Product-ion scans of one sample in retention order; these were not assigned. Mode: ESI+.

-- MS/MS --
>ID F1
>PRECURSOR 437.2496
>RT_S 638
133.092 ... 100%
184.889 ... 71%
361.199 ... 70%
435.204 ... 69%
435.293 ... 69%
186.222 ... 63%
371.156 ... 60%
370.096 ... 57%
126.987 ... 56%
243.303 ... 55%
252.806 ... 55%
365.265 ... 54%
434.287 ... 52%
321.875 ... 51%
271.325 ... 48%
309.248 ... 48%
253.883 ... 47%
133.156 ... 45%
237.984 ... 45%
149.025 ... 44%
341.721 ... 44%
347.250 ... 44%
390.068 ... 43%
395.270 ... 41%
388.850 ... 37%
320.866 ... 30%

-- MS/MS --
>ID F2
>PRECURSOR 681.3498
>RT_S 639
593.276 ... 100%
678.492 ... 58%
677.495 ... 47%
594.276 ... 41%
503.241 ... 32%
549.286 ... 27%
504.248 ... 18%
679.493 ... 17%
465.222 ... 16%
607.290 ... 15%
649.315 ... 14%
226.952 ... 14%
362.923 ... 12%
505.248 ... 11%
649.286 ... 11%
678.358 ... 11%
611.506 ... 11%
679.435 ... 11%
565.285 ... 11%
678.572 ... 11%
576.268 ... 10%
679.571 ... 9%
613.339 ... 9%
595.270 ... 9%
351.170 ... 8%
635.290 ... 8%
593.393 ... 8%
532.231 ... 8%
549.387 ... 8%
679.361 ... 8%
647.448 ... 8%
248.138 ... 7%
480.265 ... 7%
560.089 ... 7%
265.970 ... 7%
343.235 ... 7%

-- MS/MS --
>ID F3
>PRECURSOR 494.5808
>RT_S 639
226.952 ... 100%
270.316 ... 65%
491.298 ... 58%
158.965 ... 50%
210.117 ... 34%
362.923 ... 28%
299.729 ... 27%
492.543 ... 27%
297.147 ... 26%
492.447 ... 26%
294.928 ... 25%
463.783 ... 25%
492.532 ... 25%
63.968 ... 24%
90.975 ... 23%
315.300 ... 23%
132.058 ... 23%
294.938 ... 23%
461.779 ... 23%
427.282 ... 22%
455.314 ... 22%
492.386 ... 22%
492.800 ... 22%
271.322 ... 21%
419.403 ... 21%
429.176 ... 21%
435.341 ... 21%
465.789 ... 21%
453.295 ... 21%
477.460 ... 21%
435.196 ... 20%
491.072 ... 20%
491.486 ... 20%
492.223 ... 20%

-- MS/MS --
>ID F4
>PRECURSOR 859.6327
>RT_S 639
441.297 ... 100%
442.301 ... 29%
438.502 ... 9%
443.303 ... 9%
439.505 ... 7%
226.952 ... 5%
791.530 ... 3%
158.965 ... 3%
315.160 ... 3%
441.233 ... 3%
441.380 ... 2%
540.903 ... 2%

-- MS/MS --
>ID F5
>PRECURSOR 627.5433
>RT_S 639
360.248 ... 100%
359.248 ... 74%
256.191 ... 66%
624.374 ... 61%
485.344 ... 60%
200.131 ... 58%
362.920 ... 49%
165.093 ... 44%
135.085 ... 43%
165.139 ... 41%
304.193 ... 41%
93.068 ... 40%
185.885 ... 39%
452.978 ... 39%
590.377 ... 39%
163.049 ... 36%
199.128 ... 36%
317.077 ... 36%
611.499 ... 36%
624.312 ... 36%
166.143 ... 35%
320.919 ... 35%
491.448 ... 35%
133.083 ... 34%
625.390 ... 34%
184.888 ... 33%
557.868 ... 33%
122.099 ... 32%
382.406 ... 32%
583.319 ... 32%
625.637 ... 32%
219.202 ... 31%
388.851 ... 31%
318.194 ... 31%
284.815 ... 30%
564.449 ... 30%

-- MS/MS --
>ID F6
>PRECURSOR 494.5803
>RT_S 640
226.951 ... 100%
362.922 ... 76%
242.283 ... 46%
455.310 ... 46%
461.313 ... 45%
489.808 ... 42%
181.052 ... 42%
156.992 ... 40%
227.041 ... 39%
241.141 ... 39%
270.316 ... 39%
491.340 ... 39%
270.273 ... 38%
400.701 ... 37%
210.108 ... 37%
155.028 ... 35%
208.922 ... 35%
476.213 ... 33%
492.444 ... 33%
157.047 ... 32%
487.176 ... 32%
158.960 ... 31%
327.217 ... 31%
338.685 ... 31%
357.151 ... 31%
425.182 ... 31%
227.954 ... 30%
399.205 ... 30%
268.034 ... 29%
405.300 ... 29%
161.007 ... 28%
492.292 ... 28%
258.278 ... 28%
240.267 ... 27%
187.057 ... 26%
315.184 ... 26%

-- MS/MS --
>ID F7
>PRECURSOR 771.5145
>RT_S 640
226.952 ... 100%
566.893 ... 91%
158.962 ... 72%
430.912 ... 72%
362.931 ... 46%
702.860 ... 43%
498.901 ... 40%
346.235 ... 29%
490.357 ... 28%
493.272 ... 28%
519.289 ... 26%
363.188 ... 25%
473.087 ... 25%
769.530 ... 23%
638.480 ... 22%
151.145 ... 22%
255.233 ... 22%
703.325 ... 22%
363.942 ... 21%
435.262 ... 21%
435.852 ... 21%
441.297 ... 21%
149.106 ... 20%
359.212 ... 20%
567.880 ... 20%
767.513 ... 20%
175.111 ... 20%
559.472 ... 20%
129.985 ... 19%
491.260 ... 19%
657.263 ... 19%
500.394 ... 18%
570.460 ... 18%
430.971 ... 18%
478.944 ... 18%
223.023 ... 17%

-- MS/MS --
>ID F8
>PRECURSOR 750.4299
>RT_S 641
709.380 ... 100%
711.379 ... 45%
710.382 ... 42%
712.383 ... 16%
713.385 ... 5%
693.343 ... 4%
694.348 ... 3%
695.339 ... 2%

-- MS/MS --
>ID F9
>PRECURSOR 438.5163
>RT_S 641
371.161 ... 100%
155.050 ... 84%
214.258 ... 60%
224.216 ... 59%
121.059 ... 55%
134.102 ... 55%
243.055 ... 55%
97.067 ... 53%
242.284 ... 52%
315.156 ... 52%
416.446 ... 52%
226.250 ... 51%
436.480 ... 51%
232.990 ... 48%
357.279 ... 47%
243.284 ... 46%
272.135 ... 46%
340.390 ... 46%

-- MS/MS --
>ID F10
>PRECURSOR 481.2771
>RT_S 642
441.297 ... 100%
442.300 ... 35%
479.238 ... 10%
443.307 ... 9%
280.895 ... 8%
460.335 ... 8%
479.368 ... 7%
228.263 ... 7%
310.930 ... 7%
331.179 ... 7%
371.219 ... 7%
417.144 ... 7%
177.110 ... 6%
259.113 ... 6%
349.293 ... 6%
393.176 ... 6%
478.174 ... 6%
226.948 ... 6%
256.264 ... 6%
305.149 ... 6%
258.320 ... 6%
249.039 ... 6%
458.334 ... 6%
270.837 ... 5%
363.161 ... 5%
418.430 ... 5%
464.293 ... 5%

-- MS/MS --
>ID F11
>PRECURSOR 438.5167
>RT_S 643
315.163 ... 100%
374.270 ... 92%
335.875 ... 83%
242.286 ... 76%
352.974 ... 76%
426.489 ... 76%
351.350 ... 73%
243.288 ... 70%
184.886 ... 64%
322.866 ... 64%
435.231 ... 64%
436.307 ... 61%
256.299 ... 58%
361.680 ... 58%
364.911 ... 58%
371.158 ... 58%
174.080 ... 56%
283.178 ... 56%
369.928 ... 56%
420.256 ... 56%
171.006 ... 55%
193.035 ... 53%
214.251 ... 53%
423.969 ... 53%
436.360 ... 53%

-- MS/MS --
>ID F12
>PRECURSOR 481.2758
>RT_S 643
441.296 ... 100%
442.300 ... 52%
439.283 ... 9%
412.908 ... 7%
228.128 ... 7%
133.092 ... 6%
206.050 ... 6%
230.089 ... 6%
443.309 ... 6%
155.065 ... 6%
311.218 ... 6%
394.132 ... 6%
478.338 ... 6%
286.261 ... 6%
289.120 ... 6%
226.949 ... 6%
255.102 ... 6%
464.246 ... 6%
479.248 ... 6%
158.963 ... 5%
283.054 ... 5%
311.299 ... 5%
439.429 ... 5%
441.392 ... 5%
479.119 ... 5%
209.037 ... 5%
226.925 ... 5%
229.106 ... 5%
383.255 ... 5%
478.157 ... 5%

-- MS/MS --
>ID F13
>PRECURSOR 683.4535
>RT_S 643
613.338 ... 100%
226.955 ... 75%
679.589 ... 74%
159.046 ... 73%
681.341 ... 73%
313.251 ... 67%
597.338 ... 62%
256.194 ... 58%
345.902 ... 58%
358.231 ... 58%
442.878 ... 57%
209.046 ... 56%
479.171 ... 56%
184.883 ... 55%
243.129 ... 55%
441.195 ... 55%
594.815 ... 55%
268.132 ... 52%
343.087 ... 52%
208.103 ... 51%
227.203 ... 51%
608.414 ... 51%
271.224 ... 50%
480.907 ... 50%
503.245 ... 50%
560.466 ... 49%
614.507 ... 49%
681.604 ... 49%
520.270 ... 48%
615.348 ... 48%
680.474 ... 46%
240.227 ... 45%
453.236 ... 45%
634.099 ... 45%
465.272 ... 44%
490.274 ... 44%

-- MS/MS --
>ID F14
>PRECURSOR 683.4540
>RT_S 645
679.523 ... 100%
680.478 ... 83%
633.312 ... 82%
680.351 ... 78%
680.684 ... 77%
613.333 ... 70%
549.374 ... 67%
213.890 ... 63%
483.367 ... 63%
679.579 ... 60%
305.153 ... 59%
250.262 ... 57%
143.064 ... 56%
228.023 ... 56%
598.393 ... 56%
122.101 ... 55%
293.175 ... 55%
339.877 ... 55%
158.967 ... 54%
265.956 ... 54%
296.246 ... 52%
309.991 ... 52%
614.512 ... 52%
362.941 ... 51%
226.952 ... 50%
681.476 ... 50%
129.992 ... 49%
291.885 ... 49%
410.405 ... 49%
473.226 ... 49%
484.221 ... 49%
614.436 ... 49%
633.397 ... 49%
661.450 ... 49%
262.098 ... 48%
615.484 ... 48%

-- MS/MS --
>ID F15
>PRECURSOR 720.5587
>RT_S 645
226.951 ... 100%
718.802 ... 96%
430.910 ... 83%
120.989 ... 66%
362.919 ... 65%
566.883 ... 63%
718.536 ... 63%
523.207 ... 61%
321.169 ... 58%
558.486 ... 58%
305.172 ... 57%
203.058 ... 55%
513.930 ... 55%
174.953 ... 54%
331.157 ... 52%
156.987 ... 51%
232.195 ... 51%
135.004 ... 49%
683.522 ... 49%
177.108 ... 48%
227.954 ... 48%
270.976 ... 48%
538.818 ... 48%
705.455 ... 48%
300.281 ... 47%
388.847 ... 47%
637.411 ... 47%
229.040 ... 46%
344.050 ... 46%
449.309 ... 46%
583.805 ... 46%
717.814 ... 46%
209.040 ... 45%
425.084 ... 45%
555.563 ... 45%
718.454 ... 45%

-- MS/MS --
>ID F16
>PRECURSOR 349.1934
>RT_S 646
347.167 ... 100%
347.133 ... 79%
290.075 ... 54%
155.058 ... 50%
151.096 ... 46%
170.050 ... 46%
338.667 ... 42%
345.158 ... 42%
178.889 ... 38%
214.006 ... 38%
98.062 ... 38%
309.202 ... 34%
347.206 ... 33%
197.968 ... 31%

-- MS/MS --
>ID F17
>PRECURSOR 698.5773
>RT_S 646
262.253 ... 100%
518.490 ... 60%
680.545 ... 52%
430.915 ... 50%
263.255 ... 39%
226.953 ... 32%
500.483 ... 21%
280.261 ... 20%
362.925 ... 18%
519.492 ... 15%
536.502 ... 14%
250.254 ... 13%
682.548 ... 12%
694.985 ... 12%
599.274 ... 12%
657.300 ... 12%
256.260 ... 12%
501.479 ... 9%
681.545 ... 9%
662.929 ... 9%
424.903 ... 9%
123.117 ... 8%
493.107 ... 8%
677.556 ... 8%
429.911 ... 8%
498.903 ... 8%
556.233 ... 8%
663.426 ... 8%
669.412 ... 8%
264.268 ... 8%
347.199 ... 8%
553.505 ... 8%
279.895 ... 8%
655.443 ... 8%
127.041 ... 7%
207.085 ... 7%

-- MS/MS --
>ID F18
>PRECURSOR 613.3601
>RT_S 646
610.318 ... 100%
226.956 ... 95%
221.134 ... 86%
536.344 ... 78%
610.601 ... 74%
133.979 ... 68%
424.686 ... 68%
355.067 ... 62%
454.309 ... 62%
447.917 ... 60%
610.694 ... 60%
362.934 ... 58%
471.418 ... 58%
247.030 ... 57%
544.375 ... 57%
565.391 ... 57%
459.179 ... 55%
611.509 ... 55%
230.923 ... 53%
283.272 ... 53%
328.147 ... 53%
386.140 ... 53%
158.972 ... 52%
441.291 ... 52%
483.371 ... 52%
218.917 ... 51%
338.268 ... 51%
441.212 ... 51%
474.941 ... 51%
502.391 ... 51%
610.367 ... 51%
611.658 ... 51%
302.856 ... 49%
611.345 ... 48%
301.175 ... 47%
443.292 ... 47%

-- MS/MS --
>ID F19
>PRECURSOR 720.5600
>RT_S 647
226.950 ... 100%
718.811 ... 61%
441.296 ... 58%
447.905 ... 47%
718.530 ... 39%
158.965 ... 36%
362.922 ... 35%
540.470 ... 34%
430.911 ... 32%
630.690 ... 32%
717.797 ... 32%
552.480 ... 30%
389.279 ... 28%
142.924 ... 27%
294.939 ... 27%
362.960 ... 27%
716.828 ... 27%
682.633 ... 26%
129.997 ... 26%
517.885 ... 25%
588.295 ... 24%
203.051 ... 24%
376.896 ... 24%
303.084 ... 23%
388.023 ... 23%
164.077 ... 23%
201.032 ... 23%
255.153 ... 23%
315.156 ... 23%
457.849 ... 23%
541.463 ... 23%
651.394 ... 23%
714.363 ... 23%
202.038 ... 22%
301.185 ... 22%
439.496 ... 22%

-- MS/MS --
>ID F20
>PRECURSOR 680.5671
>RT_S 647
559.263 ... 100%
678.493 ... 74%
677.494 ... 36%
560.279 ... 26%
226.954 ... 24%
677.549 ... 23%
549.310 ... 23%
633.308 ... 23%
406.202 ... 20%
481.906 ... 19%
289.096 ... 18%
437.142 ... 18%
678.411 ... 17%
133.090 ... 17%
635.310 ... 17%
651.851 ... 17%
184.907 ... 17%
359.193 ... 17%
363.927 ... 17%
579.288 ... 17%
677.619 ... 17%
549.234 ... 16%
578.292 ... 16%
676.547 ... 16%
284.261 ... 16%
458.245 ... 16%
273.875 ... 16%
473.239 ... 16%
513.227 ... 16%
610.060 ... 16%
593.287 ... 15%
392.202 ... 15%
393.046 ... 15%
255.965 ... 14%
311.229 ... 14%
383.119 ... 14%

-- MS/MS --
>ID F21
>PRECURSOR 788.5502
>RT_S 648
720.535 ... 100%
721.543 ... 49%
722.551 ... 12%
784.579 ... 12%
362.926 ... 11%
709.384 ... 11%
226.954 ... 10%
711.383 ... 10%
786.483 ... 9%
729.512 ... 8%
430.915 ... 8%
447.905 ... 8%
233.179 ... 7%
446.890 ... 7%
440.072 ... 7%
634.926 ... 7%
134.998 ... 6%
173.134 ... 6%
391.339 ... 6%
394.962 ... 6%
441.292 ... 6%
90.104 ... 6%
266.008 ... 6%
564.204 ... 6%
439.500 ... 6%
608.900 ... 6%
756.488 ... 6%
96.044 ... 6%
371.197 ... 6%
723.545 ... 6%
158.968 ... 5%
207.099 ... 5%
784.868 ... 5%
363.055 ... 5%
661.475 ... 5%
717.862 ... 5%

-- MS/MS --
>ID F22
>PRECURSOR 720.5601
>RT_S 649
718.813 ... 100%
158.965 ... 64%
441.306 ... 59%
430.915 ... 57%
226.951 ... 52%
482.405 ... 47%
215.219 ... 47%
314.097 ... 47%
252.879 ... 46%
301.134 ... 46%
184.899 ... 44%
630.131 ... 44%
209.040 ... 42%
447.899 ... 42%
242.965 ... 41%
265.976 ... 40%
714.746 ... 40%
479.424 ... 39%
657.374 ... 38%
192.104 ... 37%
308.007 ... 37%
438.504 ... 37%
529.778 ... 37%
542.228 ... 37%
651.735 ... 37%
446.896 ... 36%
549.356 ... 36%
718.369 ... 36%
353.202 ... 36%
362.928 ... 36%
421.861 ... 36%
348.773 ... 35%
641.487 ... 35%
709.245 ... 35%
164.963 ... 34%
180.063 ... 34%

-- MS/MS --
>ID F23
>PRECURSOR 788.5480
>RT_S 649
720.541 ... 100%
721.538 ... 45%
709.375 ... 29%
226.952 ... 17%
158.960 ... 15%
710.379 ... 14%
269.016 ... 12%
373.158 ... 11%
447.934 ... 11%
245.961 ... 11%
271.093 ... 11%
501.246 ... 11%
540.491 ... 10%
721.468 ... 10%
702.535 ... 10%
786.478 ... 10%
425.240 ... 10%
560.268 ... 10%
649.907 ... 10%
785.509 ... 10%
498.308 ... 10%
122.095 ... 10%
742.516 ... 10%
722.348 ... 9%
268.938 ... 9%
492.321 ... 9%
566.882 ... 9%
375.248 ... 9%
540.454 ... 9%
762.511 ... 9%
786.062 ... 9%
242.925 ... 9%
430.917 ... 9%
523.603 ... 9%
766.638 ... 9%
651.369 ... 9%

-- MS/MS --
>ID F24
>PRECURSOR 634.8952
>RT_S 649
158.963 ... 100%
226.951 ... 78%
362.928 ... 52%
430.914 ... 46%
569.318 ... 27%
498.907 ... 22%
570.441 ... 21%
175.038 ... 21%
267.051 ... 19%
301.227 ... 18%
438.482 ... 18%
403.931 ... 17%
632.518 ... 17%
168.099 ... 17%
248.207 ... 16%
381.189 ... 16%
470.321 ... 15%
597.575 ... 15%
631.280 ... 15%
205.045 ... 14%
356.295 ... 14%
188.065 ... 14%
429.898 ... 14%
588.527 ... 14%
294.935 ... 14%
491.279 ... 14%
588.425 ... 13%
599.391 ... 13%
155.080 ... 13%
200.886 ... 13%
269.081 ... 13%
487.207 ... 13%
633.077 ... 13%
243.114 ... 13%
302.215 ... 12%
363.920 ... 12%

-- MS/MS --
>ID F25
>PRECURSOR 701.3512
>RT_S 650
262.254 ... 100%
226.953 ... 91%
430.914 ... 89%
556.250 ... 62%
680.552 ... 56%
656.296 ... 51%
541.222 ... 49%
362.930 ... 48%
566.885 ... 41%
158.964 ... 40%
611.250 ... 28%
520.504 ... 27%
681.549 ... 26%
483.215 ... 24%
263.251 ... 24%
245.225 ... 23%
699.428 ... 23%
557.244 ... 22%
518.499 ... 21%
555.240 ... 20%
542.223 ... 20%
539.242 ... 19%
599.251 ... 18%
200.122 ... 18%
272.096 ... 17%
498.904 ... 17%
501.515 ... 17%
513.744 ... 17%
699.379 ... 17%
500.475 ... 17%
280.262 ... 16%
227.957 ... 16%
588.265 ... 16%
460.237 ... 16%
512.261 ... 16%
233.227 ... 15%

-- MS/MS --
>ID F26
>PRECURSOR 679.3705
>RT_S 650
560.267 ... 100%
613.338 ... 80%
677.498 ... 79%
677.409 ... 71%
676.513 ... 58%
559.267 ... 56%
677.455 ... 48%
677.569 ... 47%
634.288 ... 44%
662.463 ... 43%
173.073 ... 42%
549.364 ... 42%
659.495 ... 42%
542.859 ... 40%
261.117 ... 39%
648.420 ... 39%
310.853 ... 38%
97.104 ... 38%
306.165 ... 38%
677.364 ... 38%
652.459 ... 37%
247.205 ... 36%
295.212 ... 36%
548.464 ... 36%
442.873 ... 35%
593.480 ... 35%
642.431 ... 35%
652.939 ... 35%
297.236 ... 35%
633.299 ... 35%
216.925 ... 34%
549.294 ... 34%
561.265 ... 34%
225.144 ... 33%
257.112 ... 33%
424.267 ... 33%

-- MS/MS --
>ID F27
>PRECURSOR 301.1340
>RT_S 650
299.224 ... 100%
257.099 ... 86%
215.094 ... 84%
184.891 ... 77%
195.125 ... 77%
240.236 ... 77%
299.182 ... 63%

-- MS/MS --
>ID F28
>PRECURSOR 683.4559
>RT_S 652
681.372 ... 100%
447.916 ... 95%
186.893 ... 91%
663.459 ... 91%
186.083 ... 86%
459.225 ... 83%
375.198 ... 79%
546.024 ... 79%
614.225 ... 76%
355.262 ... 70%
271.971 ... 68%
558.295 ... 68%
567.484 ... 68%
226.944 ... 67%
403.239 ... 67%
514.250 ... 67%
614.360 ... 67%
618.499 ... 67%
634.358 ... 67%
217.112 ... 65%
142.959 ... 64%
184.893 ... 64%
621.388 ... 64%
680.480 ... 64%
158.963 ... 62%
271.151 ... 62%
441.312 ... 62%
613.326 ... 62%
638.344 ... 62%
666.849 ... 62%
679.386 ... 62%
461.035 ... 61%
504.248 ... 61%
605.516 ... 61%
647.427 ... 61%
270.205 ... 59%

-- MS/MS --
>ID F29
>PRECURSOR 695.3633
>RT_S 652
593.274 ... 100%
693.243 ... 44%
503.243 ... 40%
594.276 ... 34%
549.279 ... 32%
691.514 ... 20%
550.293 ... 19%
649.296 ... 17%
595.288 ... 16%
577.275 ... 15%
633.216 ... 14%
614.289 ... 12%
362.923 ... 12%
505.223 ... 12%
692.521 ... 12%
634.225 ... 11%
693.576 ... 11%
691.799 ... 11%
598.246 ... 11%
680.538 ... 11%
213.026 ... 10%
575.266 ... 10%
651.285 ... 10%
280.268 ... 10%
184.887 ... 10%
576.277 ... 9%
122.095 ... 9%
693.491 ... 9%
483.502 ... 9%
93.060 ... 8%
612.756 ... 8%
402.264 ... 8%
532.157 ... 8%
301.123 ... 8%
579.166 ... 8%
692.578 ... 8%

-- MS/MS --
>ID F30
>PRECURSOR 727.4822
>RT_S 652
226.947 ... 100%
685.434 ... 64%
158.963 ... 58%
658.349 ... 52%
525.832 ... 47%
592.813 ... 45%
228.958 ... 42%
425.088 ... 39%
410.146 ... 38%
173.084 ... 37%
142.059 ... 36%
389.852 ... 36%
453.905 ... 36%
657.360 ... 35%
456.325 ... 34%
456.925 ... 34%
576.460 ... 34%
288.210 ... 33%
663.564 ... 33%
709.503 ... 33%
199.093 ... 32%
571.278 ... 32%
452.308 ... 31%
624.527 ... 31%
252.879 ... 30%
297.109 ... 30%
543.394 ... 30%
634.885 ... 30%
724.617 ... 30%
200.959 ... 28%
455.306 ... 28%
702.101 ... 28%
725.303 ... 28%
265.966 ... 28%
719.862 ... 28%
724.576 ... 28%

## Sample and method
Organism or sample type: Cyanobacteria
Mass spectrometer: maXis
Preparation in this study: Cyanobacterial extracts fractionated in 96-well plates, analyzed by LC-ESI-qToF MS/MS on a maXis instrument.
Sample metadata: method: LC-ESI-qToF MS/MS, maXis
Study: Cyanobacteria
